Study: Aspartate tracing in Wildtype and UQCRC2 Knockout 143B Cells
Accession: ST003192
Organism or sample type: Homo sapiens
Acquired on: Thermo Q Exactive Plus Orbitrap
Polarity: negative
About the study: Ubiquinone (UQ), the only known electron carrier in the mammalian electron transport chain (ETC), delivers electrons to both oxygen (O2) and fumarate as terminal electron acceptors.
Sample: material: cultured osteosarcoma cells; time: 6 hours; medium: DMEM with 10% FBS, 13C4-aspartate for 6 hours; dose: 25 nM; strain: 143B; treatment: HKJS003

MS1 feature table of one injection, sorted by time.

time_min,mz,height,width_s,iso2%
7.57,126.091,2.8e4,23,-
7.60,204.912,3.0e4,13,-
7.60,312.011,2.9e4,34,-
7.60,186.084,2.3e4,9,-
7.62,206.046,1.1e5,38,-
7.62,74.992,9.9e4,49,-
7.62,369.120,8.8e4,10,-
7.62,253.092,6.8e4,15,-
7.62,320.092,4.0e4,13,-
7.62,306.048,3.7e4,18,-
7.62,328.058,3.2e4,64,-
7.62,152.070,3.0e4,25,-
7.62,328.924,3.0e4,70,-
7.62,368.124,2.6e4,9,-
7.65,122.966,4.1e4,18,-
7.65,186.157,2.7e4,10,-
7.65,134.972,2.5e4,9,-
7.65,137.939,2.4e4,7,-
7.67,157.116,6.2e4,7,-
7.67,192.050,4.4e4,16,-
7.67,108.020,3.7e4,9,-
7.67,243.045,3.7e4,9,-
7.67,114.935,3.4e4,13,-
7.67,127.896,3.2e4,7,-
7.67,128.070,2.7e4,7,-
7.67,268.071,3.4e4,37,-
7.69,203.053,1.4e5,10,-
7.69,134.959,4.0e4,16,-
7.69,221.051,3.3e4,9,-
7.69,243.033,3.0e4,9,-
7.69,165.054,2.5e4,23,-
7.69,392.159,2.4e4,9,-
7.69,120.044,2.4e4,10,-
7.72,93.000,3.5e4,15,-
7.74,157.129,7.4e4,14,-
7.74,157.127,6.4e4,6,-
7.74,172.829,5.1e4,13,-
7.74,137.023,4.0e4,110,-
7.74,259.816,3.2e4,6,-
7.74,90.026,3.1e4,13,-
7.74,139.039,3.1e4,10,-
7.74,184.097,2.9e4,19,-
7.75,255.822,8.0e4,6,-
7.75,257.819,7.5e4,5,-
7.77,169.833,1.9e5,12,-
7.77,171.830,1.2e5,9,-
7.77,201.801,6.0e4,19,-
7.77,224.012,5.1e4,7,-
7.77,209.933,4.8e4,9,-
7.77,288.908,3.9e4,10,-
7.77,192.987,3.4e4,6,-
7.77,113.034,3.4e4,17,-
7.77,94.992,2.9e4,19,-
7.79,210.931,1.7e5,12,-
7.79,167.836,1.4e5,9,-
7.79,232.924,1.3e5,13,-
7.79,371.136,8.8e4,15,-
7.79,286.911,8.6e4,10,-
7.79,168.835,5.1e4,10,-
7.79,363.022,4.7e4,15,-
7.79,173.828,3.7e4,6,-
7.79,198.112,2.8e4,12,-
7.79,226.009,2.4e4,6,-
7.80,312.908,3.7e4,6,-
7.80,228.964,2.8e4,9,-
7.82,78.958,2.4e5,16,-
7.82,202.071,1.5e5,9,-
7.82,285.045,1.5e5,7,-
7.82,132.055,1.4e5,17,-
7.82,120.055,6.9e4,9,-
7.82,348.087,5.5e4,9,-
7.82,168.831,5.4e4,7,-
7.82,118.040,5.2e4,10,-
7.82,130.040,5.0e4,10,-
7.82,360.086,4.7e4,9,-
7.82,91.029,4.6e4,9,-
7.82,154.927,4.0e4,6,-
7.82,329.124,3.9e4,22,-
7.82,162.957,3.7e4,13,-
7.82,155.864,3.5e4,6,-
7.82,215.055,3.4e4,6,-
7.82,161.841,3.4e4,7,-
7.82,150.066,3.2e4,7,-
7.82,82.040,2.9e4,13,-
7.82,195.102,2.4e4,10,-
7.84,284.049,4.2e4,7,-
7.84,108.020,4.1e4,14,-
7.84,153.867,4.0e4,7,-
7.84,103.997,2.9e4,6,-
7.84,331.555,2.4e4,9,-
7.84,290.088,2.3e5,10,-
7.84,273.120,1.6e5,19,-
7.84,369.120,6.0e4,6,-
7.86,246.921,1.0e5,13,-
7.86,326.064,6.5e4,8,-
7.86,232.093,6.0e4,16,-
7.86,175.996,4.4e4,9,-
7.86,308.116,4.3e4,7,-
7.86,114.029,4.1e4,9,-
7.86,252.065,3.8e4,12,-
7.86,210.944,3.6e4,11,-
7.86,561.118,2.8e4,13,-
7.86,321.076,2.6e4,4,-
7.86,419.176,2.5e4,30,-
7.86,409.986,2.5e4,9,-
7.87,245.114,1.0e5,11,-
7.87,364.118,4.3e4,10,-
7.87,665.091,2.5e4,19,109
7.89,280.103,8.3e4,12,-
7.89,164.835,7.5e4,9,-
7.89,161.055,5.5e4,10,-
7.89,202.082,5.5e4,13,-
7.89,503.160,5.1e4,22,-
7.89,160.060,4.3e4,12,-
7.89,95.024,4.3e4,16,-
7.89,122.035,3.2e4,10,-
7.89,259.104,3.0e4,22,-
7.89,178.005,3.0e4,13,-
7.89,188.067,2.9e4,6,-
7.89,123.080,2.6e4,10,-
7.89,664.117,1.8e5,17,7
7.89,428.214,8.9e4,12,-
7.89,248.070,2.5e4,13,-
7.89,347.102,2.4e4,32,-
7.91,158.045,8.2e4,13,-
7.91,176.008,7.9e4,22,-
7.91,239.077,7.0e4,17,-
7.91,328.168,6.1e4,27,-
7.91,170.045,5.2e4,16,-
7.91,213.072,3.6e4,14,-
7.91,191.066,3.4e4,10,-
7.91,310.129,3.0e4,19,-
7.91,241.071,2.7e4,10,-
7.91,173.044,2.6e4,11,-
7.91,320.100,2.4e4,10,-
7.94,152.995,1.8e5,14,-
7.94,288.120,1.4e5,13,-
7.94,302.100,1.1e5,14,-
7.94,176.055,1.1e5,14,-
7.94,245.094,8.7e4,10,-
7.94,248.918,7.2e4,11,-
7.94,125.000,5.8e4,13,-
7.94,175.071,5.8e4,13,-
7.94,295.055,4.6e4,20,-
7.94,164.115,3.1e4,9,-
7.94,329.005,2.4e5,14,-
7.94,249.108,1.6e5,12,-
7.94,607.133,1.5e5,17,67
7.94,354.072,9.2e4,23,-
7.96,152.871,2.0e5,29,-
7.96,306.100,1.1e5,14,-
7.96,277.050,1.1e5,18,-
7.96,864.235,5.0e4,13,-
7.96,866.232,3.6e4,7,-
7.96,167.010,3.5e4,11,-
7.96,297.052,2.9e4,17,-
7.96,760.262,2.8e4,7,-
7.96,331.071,2.4e4,17,-
7.96,623.107,2.7e4,20,-
7.96,625.104,2.5e4,19,-
7.98,226.048,2.2e5,14,-
7.98,806.278,2.0e5,14,38
7.98,331.001,1.7e5,13,31
7.98,298.114,1.4e5,14,-
7.98,154.868,1.4e5,30,-
7.98,180.858,7.1e4,22,-
7.98,158.081,4.6e4,16,-
7.98,428.108,4.3e4,13,-
7.98,218.102,4.3e4,24,-
7.98,226.108,3.4e4,16,-
7.98,136.039,3.2e4,10,-
7.98,230.019,3.0e4,6,-
7.98,268.076,2.9e4,13,-
7.98,242.103,2.6e4,16,-
7.98,153.991,2.6e4,9,-
7.98,317.111,2.5e4,13,-
7.99,242.096,2.6e4,13,-
8.01,72.008,2.2e5,14,-
8.01,550.178,1.0e5,14,-
8.01,375.153,8.2e4,13,-
8.01,249.916,6.6e4,20,-
8.01,403.194,3.8e4,19,-
8.01,243.076,3.3e4,14,-
8.01,142.086,2.9e4,6,-
8.01,330.009,2.7e4,11,-
8.01,319.090,2.9e4,19,-
8.03,551.171,1.8e5,14,-
8.03,247.920,1.5e5,20,-
8.03,209.946,1.2e5,17,-
8.03,417.179,6.4e4,32,-
8.03,211.942,6.3e4,19,-
8.03,194.048,6.2e4,13,-
8.03,215.055,5.2e4,13,-
8.03,178.858,5.2e4,24,-
8.03,336.021,4.6e4,14,-
8.03,215.017,4.6e4,7,-
8.03,119.047,4.3e4,13,-
8.03,189.076,4.2e4,27,-
8.03,338.019,4.1e4,16,-
8.03,305.103,3.2e4,16,-
